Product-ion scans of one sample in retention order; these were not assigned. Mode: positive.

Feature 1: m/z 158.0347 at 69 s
mz 153.963 intens 0.390
mz 152.984 intens 0.170
mz 144.152 intens 0.050
mz 144.111 intens 0.450
mz 143.014 intens 0.560
mz 128.084 intens 0.300
mz 125.000 intens 1.000
mz 122.962 intens 0.360
mz 120.967 intens 0.370
mz 115.076 intens 0.380
mz 97.975 intens 0.330

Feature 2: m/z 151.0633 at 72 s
mz 136.962 intens 0.319
mz 134.972 intens 0.309
mz 132.109 intens 0.287
mz 120.102 intens 0.309
mz 116.955 intens 1.000

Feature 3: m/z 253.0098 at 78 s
mz 248.946 intens 0.222
mz 235.991 intens 0.264
mz 235.001 intens 0.562
mz 230.973 intens 0.271
mz 218.969 intens 0.243
mz 217.978 intens 0.194
mz 216.990 intens 0.479
mz 200.973 intens 0.271
mz 200.951 intens 0.264
mz 198.972 intens 1.000
mz 182.792 intens 0.278
mz 177.006 intens 0.292
mz 174.137 intens 0.354
mz 168.957 intens 0.222
mz 159.143 intens 0.222
mz 139.005 intens 0.299
mz 116.958 intens 0.264
mz 101.973 intens 0.319

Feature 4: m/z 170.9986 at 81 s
mz 152.982 intens 0.426
mz 147.000 intens 0.170
mz 134.966 intens 1.000
mz 116.958 intens 0.904

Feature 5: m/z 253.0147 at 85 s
mz 237.002 intens 0.293
mz 236.004 intens 0.247
mz 234.999 intens 0.580
mz 219.984 intens 0.267
mz 218.931 intens 0.293
mz 217.988 intens 0.327
mz 207.977 intens 0.273
mz 198.974 intens 1.000
mz 187.022 intens 0.220
mz 182.975 intens 0.293
mz 175.021 intens 0.227
mz 173.038 intens 0.320
mz 172.981 intens 0.213
mz 165.004 intens 0.213
mz 140.058 intens 0.280
mz 134.972 intens 0.240
mz 124.936 intens 0.420
mz 96.957 intens 0.320

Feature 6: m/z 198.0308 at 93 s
mz 178.974 intens 0.299
mz 176.004 intens 0.402
mz 175.005 intens 0.573
mz 169.110 intens 0.350
mz 159.004 intens 0.735
mz 157.991 intens 0.367
mz 157.001 intens 0.598
mz 152.981 intens 0.350
mz 149.978 intens 0.325
mz 140.976 intens 0.282
mz 139.976 intens 0.376
mz 138.978 intens 1.000
mz 134.970 intens 0.291
mz 134.931 intens 0.393
mz 122.973 intens 0.598
mz 120.980 intens 0.752
mz 110.029 intens 0.427
mz 107.011 intens 0.376

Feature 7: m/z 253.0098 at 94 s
mz 236.974 intens 0.243
mz 235.004 intens 1.000
mz 218.984 intens 0.464
mz 216.981 intens 0.486
mz 213.020 intens 0.307
mz 210.962 intens 0.300
mz 200.974 intens 0.300
mz 199.957 intens 0.371
mz 198.967 intens 0.343
mz 193.031 intens 0.393
mz 185.965 intens 0.257
mz 185.010 intens 0.329
mz 182.988 intens 0.257
mz 178.961 intens 0.286
mz 168.957 intens 0.271
mz 126.062 intens 0.314
mz 122.904 intens 0.314
mz 115.027 intens 0.293

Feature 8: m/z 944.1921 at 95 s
mz 944.202 intens 1.000
mz 928.061 intens 0.159
mz 926.183 intens 0.079
mz 877.164 intens 0.190
mz 871.720 intens 0.278
mz 846.083 intens 0.040
mz 845.174 intens 0.214
mz 811.905 intens 0.278
mz 787.231 intens 0.286
mz 765.838 intens 0.238
mz 734.762 intens 0.333
mz 733.791 intens 0.262
mz 730.151 intens 0.143
mz 720.454 intens 0.190
mz 668.435 intens 0.048
mz 413.381 intens 0.262
mz 197.112 intens 0.302

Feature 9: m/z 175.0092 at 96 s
mz 175.006 intens 0.526
mz 172.960 intens 0.274
mz 161.957 intens 0.237
mz 159.007 intens 0.237
mz 157.028 intens 0.148
mz 156.995 intens 0.859
mz 152.986 intens 0.296
mz 150.012 intens 0.319
mz 140.868 intens 0.111
mz 139.983 intens 0.281
mz 138.978 intens 1.000
mz 133.085 intens 0.319
mz 122.971 intens 0.311
mz 120.979 intens 0.607
mz 118.988 intens 0.333
mz 116.998 intens 0.370
mz 107.014 intens 0.230
mz 92.929 intens 0.333

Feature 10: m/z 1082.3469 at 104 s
mz 1050.555 intens 0.277
mz 1044.724 intens 0.383
mz 944.224 intens 0.351
mz 922.213 intens 0.340
mz 834.842 intens 0.426
mz 596.411 intens 0.053
mz 515.544 intens 0.053
mz 211.138 intens 0.468
mz 162.142 intens 0.468
mz 161.142 intens 1.000
mz 144.110 intens 0.904

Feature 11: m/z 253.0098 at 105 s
mz 239.983 intens 0.386
mz 235.988 intens 0.268
mz 235.000 intens 0.797
mz 233.001 intens 0.216
mz 232.971 intens 0.183
mz 218.972 intens 0.248
mz 218.934 intens 0.170
mz 216.977 intens 0.431
mz 200.970 intens 0.320
mz 199.968 intens 0.222
mz 198.969 intens 1.000
mz 175.029 intens 0.281
mz 166.159 intens 0.268
mz 164.023 intens 0.209
mz 149.087 intens 0.203
mz 140.979 intens 0.235
mz 130.090 intens 0.268
mz 120.977 intens 0.235

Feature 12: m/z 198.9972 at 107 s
mz 193.017 intens 0.372
mz 179.022 intens 0.363
mz 176.006 intens 0.354
mz 175.006 intens 0.310
mz 169.019 intens 0.265
mz 156.997 intens 0.672
mz 152.981 intens 0.301
mz 140.990 intens 0.283
mz 138.982 intens 0.682
mz 137.998 intens 0.425
mz 136.969 intens 0.345
mz 134.975 intens 0.389
mz 133.078 intens 0.389
mz 121.975 intens 0.469
mz 120.976 intens 1.000
mz 117.001 intens 0.336
mz 116.961 intens 0.274
mz 101.969 intens 0.265

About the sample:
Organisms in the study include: Acropora, Porites
Acquired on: maXis
Study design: Coral holobionts on remote reef islands were sampled along transects across the interface with competing algae or other corals. Samples A to E run from coral, through the interaction zone, into the competitor. The study tests how self versus non-self interactions change the coral metabolome.
Preparation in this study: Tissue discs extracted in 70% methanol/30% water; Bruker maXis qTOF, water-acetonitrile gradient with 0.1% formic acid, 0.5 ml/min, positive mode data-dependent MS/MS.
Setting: Vostok island
Transect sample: D
Material: coral or algae tissue disc
Method: maXis qTOF positive mode
Extract: 70% methanol
Title: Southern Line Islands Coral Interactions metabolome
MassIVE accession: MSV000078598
